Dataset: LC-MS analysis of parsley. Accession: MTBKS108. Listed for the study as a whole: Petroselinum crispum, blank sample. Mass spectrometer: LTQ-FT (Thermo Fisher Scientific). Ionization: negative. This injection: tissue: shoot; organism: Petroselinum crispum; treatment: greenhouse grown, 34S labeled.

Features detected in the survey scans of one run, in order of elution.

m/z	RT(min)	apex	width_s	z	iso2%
711.345	44.91	1.7e4	40	-	-
855.388	44.95	2.8e4	18	1	-
549.220	44.95	2.5e4	22	1	-
581.600	44.95	2.1e4	21	-	-
747.345	44.95	1.7e4	22	1	-
835.361	44.98	5.0e4	18	1	12
587.199	44.98	4.8e4	15	1	-
417.177	44.98	4.7e4	32	1	-
877.299	44.98	3.5e4	15	1	-
419.193	44.98	3.4e4	20	1	-
1093.364	44.98	3.3e4	13	1	19
841.408	44.98	3.2e4	13	1	-
429.177	44.98	2.0e4	15	1	-
369.120	44.98	2.0e4	19	1	-
631.189	44.98	1.9e4	19	-	-
1351.366	44.98	1.8e4	13	1	-
475.183	44.98	1.8e4	15	-	-
631.225	45.02	6.3e4	15	1	-
587.235	45.02	3.0e4	17	1	-
738.188	45.02	2.8e4	17	1	-
623.141	45.05	5.7e4	14	1	-
943.403	45.05	5.2e4	21	1	-
1203.379	45.05	3.3e4	15	1	28
881.403	45.05	3.0e4	14	1	-
729.392	45.05	2.2e4	33	1	-
481.230	45.05	1.9e4	17	-	-
613.919	45.05	1.8e4	33	-	-
680.146	45.09	8.4e4	14	1	-
463.219	45.09	8.2e4	14	1	-
683.183	45.09	4.9e4	12	1	-
727.303	45.09	4.6e4	19	1	-
678.150	45.09	4.5e4	14	1	-
526.223	45.09	2.4e4	16	-	-
650.029	45.09	2.1e4	24	-	-
480.466	45.09	1.7e4	14	-	-
963.372	45.12	3.3e4	12	1	-
1179.437	45.12	3.2e4	12	1	-
477.198	45.12	2.5e4	28	1	-
552.541	45.12	1.7e4	22	-	-
687.214	45.15	6.8e4	14	1	-
891.424	45.15	4.1e4	10	1	-
597.313	45.15	2.2e4	14	-	-
1107.415	45.15	1.9e4	12	1	-
967.439	45.18	8.6e4	10	1	12
935.414	45.18	4.5e4	14	1	-
465.271	45.18	3.6e4	18	1	-
1053.514	45.18	3.5e4	12	1	-
539.227	45.18	3.4e4	12	1	27
613.178	45.18	1.8e4	20	1	-
589.251	45.22	6.4e4	14	1	-
603.194	45.22	3.7e4	16	1	-
566.246	45.22	3.7e4	14	1	-
829.350	45.22	2.0e4	8	-	-
1315.452	45.22	2.0e4	10	1	-
1007.435	45.22	2.0e4	10	1	-
919.419	45.25	5.3e4	14	1	-
767.205	45.25	5.0e4	41	-	-
923.247	45.25	2.3e4	14	1	-
991.440	45.25	2.1e4	12	1	-
557.152	45.25	1.7e4	20	1	-
589.290	45.29	6.0e4	14	1	-
665.343	45.29	5.3e4	12	1	-
747.273	45.29	1.9e4	16	1	-
733.220	45.32	7.5e4	12	1	-
629.173	45.32	6.8e4	14	1	-
585.183	45.32	3.8e4	16	1	-
977.445	45.32	3.7e4	18	1	-
371.172	45.32	3.6e4	18	1	-
669.241	45.32	2.9e4	14	1	-
975.466	45.32	2.2e4	14	1	-
579.136	45.32	2.1e4	18	1	-
415.161	45.32	1.9e4	16	-	-
727.376	45.32	1.8e4	14	-	-
843.424	45.32	1.8e4	46	1	-
396.195	45.36	2.5e4	8	1	-
581.631	45.36	2.2e4	20	-	-
526.239	45.36	2.0e4	24	-	-
661.271	45.36	2.0e4	16	1	-
635.126	45.39	8.3e4	16	1	4
651.268	45.39	3.2e4	16	1	-
811.361	45.39	2.1e4	16	-	-
675.251	45.39	1.8e4	16	1	-
1017.441	45.42	7.4e4	14	1	-
827.298	45.42	3.3e4	10	1	-
883.382	45.42	2.9e4	12	1	-
1247.313	45.42	2.5e4	10	1	-
813.377	45.42	2.4e4	14	1	-
735.272	45.42	1.7e4	16	1	-
779.234	45.46	9.8e4	14	1	-
699.381	45.46	7.5e4	12	1	-
813.188	45.46	5.4e4	14	1	-
653.151	45.46	5.0e4	20	1	-
697.162	45.46	3.7e4	14	1	-
485.167	45.46	3.4e4	14	1	-
547.204	45.46	3.2e4	14	1	-
1019.456	45.49	8.0e4	16	1	16
763.267	45.49	5.1e4	14	1	-
698.369	45.49	3.4e4	52	-	-
781.350	45.49	3.2e4	14	1	-
593.282	45.49	3.2e4	38	1	-
